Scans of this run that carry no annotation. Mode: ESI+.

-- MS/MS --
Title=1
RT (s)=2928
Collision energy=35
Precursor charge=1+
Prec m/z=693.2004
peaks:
[271.079 100]
[272.207 3]
[433.104 67]
[434.233 5]
[531.154 11]

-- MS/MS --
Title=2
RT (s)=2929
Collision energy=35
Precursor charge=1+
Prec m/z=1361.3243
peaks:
[653.440 100]

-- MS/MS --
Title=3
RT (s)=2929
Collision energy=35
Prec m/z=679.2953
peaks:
[271.098 7]
[315.335 8]
[401.263 9]
[452.283 5]
[464.354 20]
[482.183 5]
[490.427 5]
[522.381 21]
[583.483 5]
[629.105 12]
[631.335 7]
[643.531 7]
[647.318 100]
[661.474 15]

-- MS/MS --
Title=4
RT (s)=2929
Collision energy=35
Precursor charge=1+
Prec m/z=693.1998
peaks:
[271.101 100]
[272.059 4]
[433.128 84]
[531.375 10]

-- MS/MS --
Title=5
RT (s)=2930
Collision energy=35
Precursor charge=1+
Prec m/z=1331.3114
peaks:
[989.435 26]
[1000.920 100]
[1186.263 88]
[1267.480 66]

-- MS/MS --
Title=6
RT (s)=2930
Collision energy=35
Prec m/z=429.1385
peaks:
[178.891 22]
[205.053 52]
[247.133 44]
[289.290 41]
[308.116 52]
[363.876 100]
[364.842 55]
[383.188 23]
[390.775 24]
[393.072 59]
[400.924 21]
[411.296 91]
[419.350 25]
[419.984 36]

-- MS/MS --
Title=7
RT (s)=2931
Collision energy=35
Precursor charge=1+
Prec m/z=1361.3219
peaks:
[1343.892 100]

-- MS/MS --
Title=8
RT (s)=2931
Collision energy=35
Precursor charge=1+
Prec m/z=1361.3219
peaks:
[813.409 23]
[850.433 71]
[1049.112 56]
[1272.773 61]
[1275.516 100]

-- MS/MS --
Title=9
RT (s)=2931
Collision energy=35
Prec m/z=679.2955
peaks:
[401.225 5]
[464.364 16]
[490.289 10]
[508.163 11]
[522.365 32]
[603.358 5]
[611.333 7]
[629.360 8]
[643.046 6]
[647.383 100]
[661.362 5]

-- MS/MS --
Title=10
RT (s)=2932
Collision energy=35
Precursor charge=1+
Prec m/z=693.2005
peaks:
[271.075 100]
[433.143 80]
[531.282 13]

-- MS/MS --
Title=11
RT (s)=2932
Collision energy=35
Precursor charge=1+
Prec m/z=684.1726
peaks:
[286.117 12]
[287.147 8]
[288.117 6]
[301.146 100]
[302.149 89]
[303.170 74]
[304.163 10]
[465.163 7]
[507.176 6]
[549.208 15]
[550.328 31]
[551.208 80]
[552.195 17]
[597.136 13]

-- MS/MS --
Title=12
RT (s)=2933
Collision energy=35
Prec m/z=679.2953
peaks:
[464.328 12]
[490.208 11]
[508.280 6]
[522.250 33]
[603.379 4]
[611.371 5]
[619.380 3]
[629.287 9]
[643.277 8]
[647.396 100]
[661.383 4]

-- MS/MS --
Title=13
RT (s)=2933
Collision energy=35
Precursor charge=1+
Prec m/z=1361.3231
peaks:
[724.948 41]
[1239.219 100]
[1239.990 84]

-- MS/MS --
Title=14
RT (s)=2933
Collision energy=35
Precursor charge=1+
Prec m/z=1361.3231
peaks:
[583.559 100]
[802.663 46]
[930.625 73]
[1087.429 88]

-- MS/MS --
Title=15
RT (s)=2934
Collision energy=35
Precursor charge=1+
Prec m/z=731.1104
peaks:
[393.016 24]
[427.200 18]
[455.079 28]
[461.169 100]
[487.265 34]
[507.369 26]
[518.261 30]
[521.269 31]
[536.397 35]
[580.512 36]
[610.477 25]
[671.629 39]
[712.504 20]
[713.410 33]

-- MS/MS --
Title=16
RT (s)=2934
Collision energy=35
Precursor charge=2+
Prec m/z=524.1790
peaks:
[308.192 9]
[386.225 6]
[395.207 6]
[408.285 8]
[413.279 5]
[441.919 5]
[450.785 82]
[459.795 100]
[486.758 22]
[487.385 5]
[515.397 9]
[593.300 5]
[740.322 9]
[748.242 9]

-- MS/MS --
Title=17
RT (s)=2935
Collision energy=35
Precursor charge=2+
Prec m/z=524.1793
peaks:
[308.051 9]
[386.328 6]
[395.235 7]
[408.168 7]
[413.209 4]
[422.359 4]
[441.706 5]
[450.791 82]
[459.764 100]
[486.763 19]
[515.462 7]
[722.337 4]
[740.309 9]
[748.330 5]

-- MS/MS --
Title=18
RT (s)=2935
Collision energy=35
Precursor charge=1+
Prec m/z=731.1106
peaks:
[413.326 14]
[461.193 100]
[464.204 21]
[497.307 40]
[572.964 13]
[602.365 22]
[611.386 12]
[630.148 12]
[671.419 19]
[686.433 24]
[697.947 14]
[699.570 11]
[712.329 34]
[713.536 25]

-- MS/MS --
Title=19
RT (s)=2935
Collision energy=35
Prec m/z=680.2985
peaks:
[401.309 3]
[464.303 12]
[490.227 10]
[508.118 8]
[522.209 29]
[603.438 4]
[611.304 5]
[629.258 10]
[643.310 7]
[647.324 100]
[648.339 8]
[661.267 4]

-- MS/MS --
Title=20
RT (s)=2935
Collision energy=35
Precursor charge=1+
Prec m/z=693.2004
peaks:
[271.066 100]
[272.088 38]
[433.127 66]
[434.201 49]
[531.284 14]
[532.226 5]
[675.510 5]

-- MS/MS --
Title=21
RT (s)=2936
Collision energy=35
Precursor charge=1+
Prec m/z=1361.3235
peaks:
[483.232 67]
[910.254 96]
[1005.730 30]
[1185.671 35]
[1200.667 100]
[1237.770 27]
[1295.883 57]
[1309.883 53]

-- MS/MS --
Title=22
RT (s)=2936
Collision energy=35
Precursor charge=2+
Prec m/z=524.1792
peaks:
[179.073 4]
[308.150 11]
[386.336 6]
[395.138 5]
[408.198 7]
[413.286 5]
[441.945 6]
[450.802 88]
[459.780 100]
[486.845 29]
[515.360 10]
[593.245 6]
[740.307 12]
[748.266 7]

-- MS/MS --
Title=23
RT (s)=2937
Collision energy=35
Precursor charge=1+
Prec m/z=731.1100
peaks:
[234.233 11]
[314.272 16]
[435.755 11]
[461.450 36]
[487.691 13]
[497.303 17]
[507.277 86]
[566.478 13]
[584.474 24]
[602.676 16]
[610.482 14]
[657.440 24]
[712.604 100]
[716.311 16]

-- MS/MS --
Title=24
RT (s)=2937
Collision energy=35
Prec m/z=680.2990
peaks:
[401.295 5]
[464.347 13]
[490.268 9]
[508.197 8]
[522.254 29]
[603.348 4]
[611.310 5]
[629.291 11]
[643.346 8]
[647.341 100]
[648.387 10]
[661.288 4]

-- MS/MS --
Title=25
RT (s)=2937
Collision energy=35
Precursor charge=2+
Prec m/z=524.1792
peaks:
[179.085 5]
[308.104 10]
[386.305 7]
[395.361 7]
[408.386 9]
[441.906 7]
[450.944 86]
[459.732 100]
[460.382 30]
[486.929 29]
[515.484 13]
[740.279 13]
[741.359 4]
[748.244 5]

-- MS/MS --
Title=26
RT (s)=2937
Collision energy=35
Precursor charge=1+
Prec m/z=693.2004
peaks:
[271.125 100]
[272.151 38]
[433.138 60]
[434.147 40]
[531.244 10]
[532.293 9]

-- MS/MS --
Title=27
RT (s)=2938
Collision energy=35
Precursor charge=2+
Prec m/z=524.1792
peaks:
[179.069 4]
[308.159 10]
[386.403 3]
[408.433 8]
[422.289 4]
[441.852 5]
[450.753 56]
[451.386 21]
[459.864 100]
[460.868 5]
[486.897 24]
[515.424 9]
[740.267 11]
[748.294 4]

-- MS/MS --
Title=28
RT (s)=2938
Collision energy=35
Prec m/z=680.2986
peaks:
[401.263 4]
[464.329 13]
[490.287 10]
[508.156 8]
[522.227 30]
[523.277 4]
[603.346 4]
[611.361 5]
[629.313 10]
[643.340 8]
[647.341 100]
[648.476 13]
[661.344 4]

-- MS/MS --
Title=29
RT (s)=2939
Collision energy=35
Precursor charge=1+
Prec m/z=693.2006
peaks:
[271.104 100]
[272.162 38]
[433.132 87]
[434.187 39]
[531.307 15]
[532.296 7]
[649.484 3]

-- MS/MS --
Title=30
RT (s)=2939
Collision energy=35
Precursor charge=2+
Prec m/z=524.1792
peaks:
[308.217 7]
[395.472 4]
[408.495 9]
[442.054 5]
[450.984 63]
[451.849 12]
[459.976 100]
[460.822 16]
[487.034 21]
[487.815 4]
[515.510 9]
[593.270 3]
[740.279 6]
[741.290 5]

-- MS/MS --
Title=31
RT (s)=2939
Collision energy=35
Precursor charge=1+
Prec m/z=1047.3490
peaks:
[575.233 3]
[593.353 31]
[771.345 54]
[789.297 15]
[825.378 6]
[843.342 5]
[882.454 3]
[900.357 100]
[918.365 67]
[972.442 5]
[1029.407 32]

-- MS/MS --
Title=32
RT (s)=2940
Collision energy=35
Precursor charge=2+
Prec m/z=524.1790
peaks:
[179.101 6]
[308.109 14]
[395.271 7]
[408.433 14]
[422.400 5]
[441.932 11]
[450.790 75]
[451.444 19]
[459.751 100]
[460.356 36]
[486.951 29]
[515.409 12]
[593.420 6]
[740.317 13]

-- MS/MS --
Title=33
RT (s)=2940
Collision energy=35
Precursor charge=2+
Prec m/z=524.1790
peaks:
[308.116 9]
[386.418 3]
[395.356 4]
[408.355 7]
[441.727 4]
[451.020 57]
[451.821 10]
[459.974 100]
[460.805 12]
[487.008 22]
[487.880 4]
[515.551 9]
[740.220 7]
[741.300 5]

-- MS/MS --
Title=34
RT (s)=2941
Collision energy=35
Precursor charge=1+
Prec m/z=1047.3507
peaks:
[575.105 4]
[593.261 38]
[771.263 60]
[789.340 13]
[825.317 4]
[843.624 6]
[882.436 3]
[900.339 100]
[917.838 4]
[918.443 70]
[972.516 5]
[1029.421 30]

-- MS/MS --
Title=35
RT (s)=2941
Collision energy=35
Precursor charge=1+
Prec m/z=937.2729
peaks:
[323.229 37]
[560.797 41]
[623.664 44]
[714.473 37]
[745.299 36]
[805.078 45]
[807.552 57]
[808.522 88]
[812.365 100]
[852.864 37]
[874.701 37]
[901.048 77]
[905.487 36]
[918.397 70]

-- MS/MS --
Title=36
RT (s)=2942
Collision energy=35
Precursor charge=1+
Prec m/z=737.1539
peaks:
[271.073 100]
[433.240 4]
[489.260 8]
[519.166 63]
[651.174 13]
[719.143 4]

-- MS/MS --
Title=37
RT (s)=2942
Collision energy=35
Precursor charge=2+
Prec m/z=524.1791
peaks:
[179.042 5]
[308.166 11]
[395.285 7]
[408.352 12]
[422.371 5]
[441.868 8]
[450.949 82]
[451.882 13]
[459.726 100]
[460.441 62]
[486.916 33]
[515.524 21]
[740.344 9]
[741.348 5]

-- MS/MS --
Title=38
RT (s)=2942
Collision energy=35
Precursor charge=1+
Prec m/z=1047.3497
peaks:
[575.279 3]
[593.276 37]
[771.245 60]
[789.280 12]
[825.279 4]
[843.447 4]
[900.325 100]
[918.278 67]
[972.422 4]
[1029.380 30]

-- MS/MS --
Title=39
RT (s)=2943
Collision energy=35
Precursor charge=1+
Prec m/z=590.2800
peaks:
[217.146 25]
[235.034 49]
[320.863 34]
[338.940 62]
[393.087 12]
[396.314 9]
[396.955 14]
[411.105 20]
[516.616 6]
[525.140 7]
[555.151 7]
[571.230 9]
[572.025 17]
[572.808 100]

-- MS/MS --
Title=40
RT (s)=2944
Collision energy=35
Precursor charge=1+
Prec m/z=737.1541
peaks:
[271.056 100]
[433.167 4]
[489.234 6]
[519.171 58]
[651.302 11]
[719.216 4]

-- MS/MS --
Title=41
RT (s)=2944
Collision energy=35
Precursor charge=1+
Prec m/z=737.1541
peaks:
[271.091 100]
[272.163 6]
[433.125 4]
[475.248 3]
[489.204 6]
[519.153 66]
[520.290 7]
[651.092 13]
[719.175 4]

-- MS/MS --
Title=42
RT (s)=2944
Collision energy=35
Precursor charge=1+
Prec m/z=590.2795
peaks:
[217.048 18]
[234.885 54]
[320.892 34]
[338.219 5]
[338.965 56]
[393.177 6]
[410.898 16]
[516.045 3]
[525.219 7]
[554.599 5]
[563.429 3]
[571.557 12]
[572.847 100]

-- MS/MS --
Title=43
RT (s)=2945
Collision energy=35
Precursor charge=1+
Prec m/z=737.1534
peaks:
[271.110 100]
[433.227 4]
[475.286 3]
[489.260 6]
[519.167 57]
[651.280 14]

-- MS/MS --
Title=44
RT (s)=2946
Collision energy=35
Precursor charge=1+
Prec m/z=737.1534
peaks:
[271.122 100]
[272.116 7]
[433.103 4]
[475.195 3]
[489.203 7]
[519.181 64]
[520.168 8]
[651.213 14]
[719.207 3]

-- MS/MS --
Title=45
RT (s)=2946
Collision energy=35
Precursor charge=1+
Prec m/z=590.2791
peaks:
[217.123 23]
[234.866 62]
[320.368 9]
[321.037 26]
[338.355 11]
[339.114 44]
[392.956 10]
[397.198 5]
[410.908 16]
[460.416 4]
[525.468 14]
[571.384 5]
[571.984 6]
[572.771 100]

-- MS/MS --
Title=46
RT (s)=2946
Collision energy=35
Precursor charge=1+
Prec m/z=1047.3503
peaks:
[575.364 3]
[593.293 30]
[740.372 3]
[771.252 63]
[789.274 13]
[825.396 4]
[843.482 5]
[900.340 100]
[901.338 4]
[918.316 74]
[972.448 4]
[1029.446 36]

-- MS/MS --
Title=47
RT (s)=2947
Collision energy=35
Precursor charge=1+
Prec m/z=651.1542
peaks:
[271.098 100]
[433.226 5]
[519.182 62]
[565.289 4]

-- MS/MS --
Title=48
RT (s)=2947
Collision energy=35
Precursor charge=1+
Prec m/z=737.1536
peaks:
[271.101 100]
[272.097 12]
[433.140 4]
[475.206 3]
[489.164 6]
[519.172 62]
[520.183 11]
[651.169 14]
[719.178 3]

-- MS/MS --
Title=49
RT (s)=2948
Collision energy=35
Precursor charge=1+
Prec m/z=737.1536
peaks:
[271.079 100]
[272.086 85]
[273.194 4]
[434.144 4]
[476.225 4]
[489.238 3]
[490.307 7]
[519.304 38]
[520.208 85]
[521.192 6]
[652.193 24]
[694.123 5]
[720.174 8]

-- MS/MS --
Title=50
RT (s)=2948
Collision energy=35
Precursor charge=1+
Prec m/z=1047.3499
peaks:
[593.318 32]
[771.280 56]
[789.242 11]
[825.328 4]
[843.370 4]
[900.334 100]
[901.364 4]
[918.302 72]
[972.405 4]
[1029.389 31]

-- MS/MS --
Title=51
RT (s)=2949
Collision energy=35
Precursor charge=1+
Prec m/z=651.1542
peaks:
[271.168 100]
[433.221 5]
[519.177 58]
[565.174 6]

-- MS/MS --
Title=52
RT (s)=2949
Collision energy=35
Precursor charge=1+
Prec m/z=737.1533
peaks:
[271.089 100]
[272.084 82]
[273.197 8]
[433.312 3]
[434.141 3]
[476.250 4]
[490.180 8]
[519.189 29]
[520.198 80]
[521.267 12]
[652.190 21]
[653.317 5]
[694.198 4]
[720.142 6]

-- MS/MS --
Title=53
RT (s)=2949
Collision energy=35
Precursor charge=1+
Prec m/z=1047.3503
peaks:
[593.280 30]
[771.257 59]
[789.284 11]
[843.385 5]
[900.346 100]
[918.314 69]
[972.496 3]
[1029.459 32]

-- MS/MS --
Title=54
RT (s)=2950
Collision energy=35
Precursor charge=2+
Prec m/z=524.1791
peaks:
[308.191 7]
[395.989 4]
[408.882 7]
[422.927 4]
[442.445 4]
[451.302 37]
[451.966 43]
[460.470 100]
[461.299 17]
[487.241 6]
[487.978 19]
[516.086 9]
[741.351 4]
[742.339 5]

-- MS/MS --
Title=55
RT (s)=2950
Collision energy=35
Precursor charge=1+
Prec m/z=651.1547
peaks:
[271.089 100]
[433.198 5]
[475.146 4]
[519.191 60]
[565.200 6]

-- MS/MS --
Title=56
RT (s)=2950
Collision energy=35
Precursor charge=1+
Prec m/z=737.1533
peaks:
[271.082 100]
[272.118 81]
[273.190 6]
[434.227 4]
[476.308 3]
[489.305 4]
[490.213 8]
[519.191 29]
[520.217 78]
[521.256 8]
[651.431 4]
[652.219 22]
[694.175 4]
[720.186 6]

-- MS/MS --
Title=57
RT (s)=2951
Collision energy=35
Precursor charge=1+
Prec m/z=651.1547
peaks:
[271.087 100]
[272.169 12]
[433.130 6]
[475.169 4]
[519.183 63]
[520.277 14]
[565.140 5]

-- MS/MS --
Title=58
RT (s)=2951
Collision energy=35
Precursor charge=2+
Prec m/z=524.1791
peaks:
[178.946 6]
[308.144 11]
[395.652 5]
[408.492 6]
[442.128 5]
[442.940 9]
[451.146 61]
[451.899 62]
[460.171 100]
[460.880 79]
[487.457 33]
[515.966 15]
[741.283 10]
[742.276 7]

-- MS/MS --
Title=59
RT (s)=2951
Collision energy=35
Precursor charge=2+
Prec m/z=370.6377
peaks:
[145.019 23]
[173.090 6]
[274.168 20]
[275.199 10]
[283.040 13]
[283.824 26]
[339.306 9]
[353.232 6]
[361.885 100]
[431.340 9]
[449.251 9]
[466.361 29]
[467.294 35]
[611.340 11]

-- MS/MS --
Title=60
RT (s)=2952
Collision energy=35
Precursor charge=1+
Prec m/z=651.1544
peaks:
[271.080 100]
[272.093 14]
[433.134 5]
[475.264 3]
[519.136 63]
[520.298 12]
[565.090 5]

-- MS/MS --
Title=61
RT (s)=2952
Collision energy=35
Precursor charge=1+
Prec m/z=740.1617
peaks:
[271.120 100]
[272.073 87]
[273.134 58]
[435.265 6]
[491.260 8]
[519.185 25]
[520.303 45]
[521.207 84]
[522.233 16]
[652.445 6]
[653.200 26]
[654.259 7]
[721.152 8]
[722.303 5]

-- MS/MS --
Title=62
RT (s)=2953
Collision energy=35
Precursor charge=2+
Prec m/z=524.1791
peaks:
[308.115 8]
[395.881 4]
[409.116 7]
[442.592 5]
[451.200 34]
[451.905 44]
[460.426 100]
[461.361 10]
[487.485 20]
[515.740 4]
[516.536 6]
[740.319 3]
[741.335 4]
[742.311 4]

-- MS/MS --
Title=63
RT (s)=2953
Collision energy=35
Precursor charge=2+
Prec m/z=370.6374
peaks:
[145.068 26]
[274.150 27]
[275.157 10]
[282.700 9]
[283.698 22]
[339.166 9]
[361.886 100]
[431.250 11]
[449.237 10]
[466.254 23]
[467.327 41]
[468.335 6]
[564.070 6]
[611.350 11]

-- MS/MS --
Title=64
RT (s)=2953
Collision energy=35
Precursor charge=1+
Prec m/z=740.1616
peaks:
[271.129 100]
[272.109 65]
[273.074 44]
[274.168 5]
[491.230 7]
[519.196 24]
[520.276 40]
[521.187 66]
[522.164 11]
[652.136 6]
[653.169 24]
[654.211 4]
[695.205 5]
[721.160 8]

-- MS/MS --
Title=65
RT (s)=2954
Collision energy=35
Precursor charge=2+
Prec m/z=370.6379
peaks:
[144.977 21]
[274.057 25]
[275.141 9]
[282.733 8]
[283.750 23]
[285.609 6]
[339.166 8]
[352.545 7]
[361.866 100]
[362.680 6]
[449.255 8]
[466.230 20]
[467.292 36]
[611.330 11]

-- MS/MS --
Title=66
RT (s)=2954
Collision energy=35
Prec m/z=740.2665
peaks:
[271.096 100]
[272.098 90]
[273.082 50]
[274.140 24]
[434.178 6]
[491.195 7]
[519.241 10]
[520.237 36]
[521.236 52]
[522.205 72]
[593.495 6]
[653.213 13]
[654.293 24]
[722.365 12]

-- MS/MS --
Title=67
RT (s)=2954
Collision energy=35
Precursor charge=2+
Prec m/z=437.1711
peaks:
[144.985 10]
[274.063 9]
[308.197 12]
[362.906 22]
[363.709 58]
[371.893 100]
[372.714 38]
[390.664 8]
[398.865 20]
[399.769 7]
[405.881 9]
[419.336 10]
[428.122 78]
[582.158 33]

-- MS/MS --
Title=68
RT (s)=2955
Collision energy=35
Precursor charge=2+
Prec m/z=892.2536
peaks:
[566.265 23]
[567.169 7]
[584.330 5]
[715.454 5]
[726.416 20]
[744.398 33]
[745.705 6]
[762.127 33]
[763.344 6]
[848.109 7]
[855.624 6]
[873.431 100]
[874.459 6]
[1047.297 7]

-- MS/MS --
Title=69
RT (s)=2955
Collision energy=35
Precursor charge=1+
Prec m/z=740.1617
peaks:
[271.112 100]
[272.154 75]
[273.105 47]
[274.170 9]
[435.194 4]
[491.273 8]
[519.179 22]
[520.202 38]
[521.193 75]
[522.297 15]
[652.174 4]
[653.225 26]
[654.253 6]
[721.207 12]

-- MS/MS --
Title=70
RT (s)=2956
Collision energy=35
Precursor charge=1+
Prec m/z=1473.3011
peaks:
[1415.712 23]
[1424.768 100]

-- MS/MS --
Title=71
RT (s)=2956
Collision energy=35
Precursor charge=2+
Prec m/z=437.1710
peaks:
[145.075 12]
[274.022 10]
[308.254 10]
[362.901 17]
[363.748 50]
[371.894 100]
[372.785 37]
[398.904 21]
[399.840 11]
[405.696 10]
[427.588 14]
[428.253 68]
[453.178 10]
[582.349 29]

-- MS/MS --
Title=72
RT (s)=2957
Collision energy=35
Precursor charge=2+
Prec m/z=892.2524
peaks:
[522.453 6]
[566.305 39]
[584.366 16]
[615.341 8]
[688.543 6]
[726.277 16]
[744.322 58]
[762.201 23]
[829.417 8]
[855.347 7]
[861.105 6]
[873.405 100]
[874.567 18]
[1121.117 6]

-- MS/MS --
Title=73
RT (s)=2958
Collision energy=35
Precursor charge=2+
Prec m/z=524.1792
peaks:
[179.048 7]
[308.229 14]
[395.295 5]
[399.254 3]
[408.176 10]
[422.290 5]
[441.948 11]
[450.805 89]
[459.733 100]
[486.836 29]
[515.449 9]
[593.281 7]
[740.267 15]
[748.223 4]

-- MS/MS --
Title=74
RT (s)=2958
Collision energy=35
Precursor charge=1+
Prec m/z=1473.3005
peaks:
[761.208 94]
[1046.569 66]
[1128.942 89]
[1254.202 63]
[1429.152 100]

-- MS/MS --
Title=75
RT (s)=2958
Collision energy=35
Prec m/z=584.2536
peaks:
[213.010 10]
[231.037 53]
[249.170 32]
[302.837 20]
[371.059 15]
[372.804 15]
[389.034 95]
[406.250 45]
[407.125 100]
[424.178 17]
[424.994 94]
[455.376 11]
[565.281 11]
[566.405 20]

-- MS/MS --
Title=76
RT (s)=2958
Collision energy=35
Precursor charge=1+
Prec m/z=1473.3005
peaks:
[503.518 32]
[707.346 59]
[1099.451 100]
[1219.858 96]
[1384.928 88]

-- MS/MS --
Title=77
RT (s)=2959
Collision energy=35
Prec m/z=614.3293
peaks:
[425.210 23]
[434.785 31]
[445.096 20]
[451.794 19]
[466.676 17]
[488.374 24]
[493.255 22]
[513.868 32]
[539.646 23]
[553.327 18]
[564.930 19]
[592.026 16]
[595.499 92]
[596.362 100]

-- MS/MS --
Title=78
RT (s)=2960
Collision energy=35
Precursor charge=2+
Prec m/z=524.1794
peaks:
[179.048 4]
[308.173 17]
[408.192 7]
[422.362 4]
[441.674 5]
[450.826 94]
[459.742 100]
[486.752 27]
[487.388 3]
[515.322 11]
[593.314 6]
[740.378 16]
[748.281 5]
[771.366 3]

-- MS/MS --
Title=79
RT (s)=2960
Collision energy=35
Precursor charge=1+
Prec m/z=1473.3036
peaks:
[1210.625 46]
[1227.528 32]
[1260.675 74]
[1264.537 79]
[1363.564 100]

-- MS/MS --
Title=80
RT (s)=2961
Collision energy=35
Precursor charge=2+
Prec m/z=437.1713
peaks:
[145.062 13]
[274.092 10]
[299.001 8]
[308.207 11]
[363.561 81]
[371.915 100]
[372.764 29]
[390.679 9]
[398.749 18]
[399.593 19]
[405.658 13]
[428.088 86]
[453.166 12]
[582.226 31]

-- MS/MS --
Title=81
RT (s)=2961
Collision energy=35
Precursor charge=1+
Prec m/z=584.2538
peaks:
[231.141 36]
[248.952 49]
[261.051 10]
[303.034 17]
[320.979 8]
[370.998 10]
[372.997 11]
[389.002 64]
[406.911 100]
[424.152 8]
[424.943 87]
[454.363 9]
[565.452 12]
[566.440 10]

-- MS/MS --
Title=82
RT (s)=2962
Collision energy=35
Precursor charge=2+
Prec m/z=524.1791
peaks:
[179.050 5]
[308.204 12]
[395.258 5]
[408.211 8]
[422.279 5]
[441.807 9]
[450.795 100]
[459.759 89]
[486.888 27]
[515.434 11]
[593.324 4]
[722.329 5]
[740.298 11]
[748.192 4]

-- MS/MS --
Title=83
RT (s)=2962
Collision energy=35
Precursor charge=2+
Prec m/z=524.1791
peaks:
[179.069 5]
[308.141 19]
[377.527 5]
[395.441 6]
[408.277 7]
[413.450 5]
[442.000 13]
[450.781 92]
[451.386 33]
[459.728 100]
[460.374 34]
[486.937 34]
[515.381 21]
[740.292 16]

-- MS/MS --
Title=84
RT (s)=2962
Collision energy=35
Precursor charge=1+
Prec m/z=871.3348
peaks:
[564.477 7]
[613.351 22]
[680.445 4]
[693.180 5]
[724.325 28]
[742.394 100]
[752.547 3]
[795.697 4]
[796.467 5]
[809.585 4]
[827.458 6]
[852.275 6]
[853.483 29]

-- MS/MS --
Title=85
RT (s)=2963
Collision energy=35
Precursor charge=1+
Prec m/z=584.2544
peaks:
[231.032 52]
[248.940 47]
[272.909 8]
[285.077 6]
[302.963 19]
[353.206 9]
[371.048 9]
[372.994 12]
[389.049 58]
[405.500 11]
[407.206 69]
[424.803 100]
[565.407 7]
[566.463 7]

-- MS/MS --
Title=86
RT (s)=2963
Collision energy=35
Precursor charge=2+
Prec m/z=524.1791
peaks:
[179.037 3]
[308.123 13]
[395.427 4]
[408.324 10]
[422.468 4]
[441.729 4]
[450.909 98]
[459.910 100]
[486.882 21]
[515.400 19]
[593.329 5]
[740.284 12]
[741.263 4]

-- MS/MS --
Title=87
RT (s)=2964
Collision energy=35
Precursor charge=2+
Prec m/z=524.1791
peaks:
[308.120 12]
[408.502 6]
[423.018 4]
[442.427 6]
[451.021 84]
[451.800 15]
[459.995 100]
[460.866 16]
[487.003 23]
[487.829 5]
[515.480 21]
[516.273 6]
[740.327 10]
[741.333 6]

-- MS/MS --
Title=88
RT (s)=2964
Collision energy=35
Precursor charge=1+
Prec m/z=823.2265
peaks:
[271.118 63]
[433.170 9]
[475.307 3]
[519.204 100]
[575.203 8]
[737.163 3]
[804.863 3]

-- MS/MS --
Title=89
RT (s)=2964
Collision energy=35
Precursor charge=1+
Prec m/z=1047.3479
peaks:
[593.367 48]
[722.150 4]
[753.304 4]
[770.724 6]
[771.353 73]
[789.349 14]
[825.350 5]
[843.394 5]
[882.342 8]
[900.367 100]
[917.684 6]
[918.290 81]
[1028.412 4]
[1029.430 40]

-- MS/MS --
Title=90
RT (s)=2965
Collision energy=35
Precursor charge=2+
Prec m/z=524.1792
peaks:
[179.042 5]
[308.106 14]
[408.203 7]
[422.477 5]
[441.951 8]
[450.914 95]
[451.953 4]
[459.835 100]
[486.911 22]
[515.226 15]
[515.861 7]
[593.281 4]
[722.392 4]
[740.267 12]

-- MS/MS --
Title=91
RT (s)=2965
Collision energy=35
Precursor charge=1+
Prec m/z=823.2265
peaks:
[271.155 68]
[433.150 8]
[519.159 100]
[575.326 8]

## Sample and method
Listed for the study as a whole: Petroselinum crispum, blank sample
Mass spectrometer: LTQ-FT (Thermo Fisher Scientific)
Run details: tissue: root; organism: Petroselinum crispum; treatment: cultivation shelf grown; cultivar: Paramount
Project: LC-MS analysis of parsley
Accession: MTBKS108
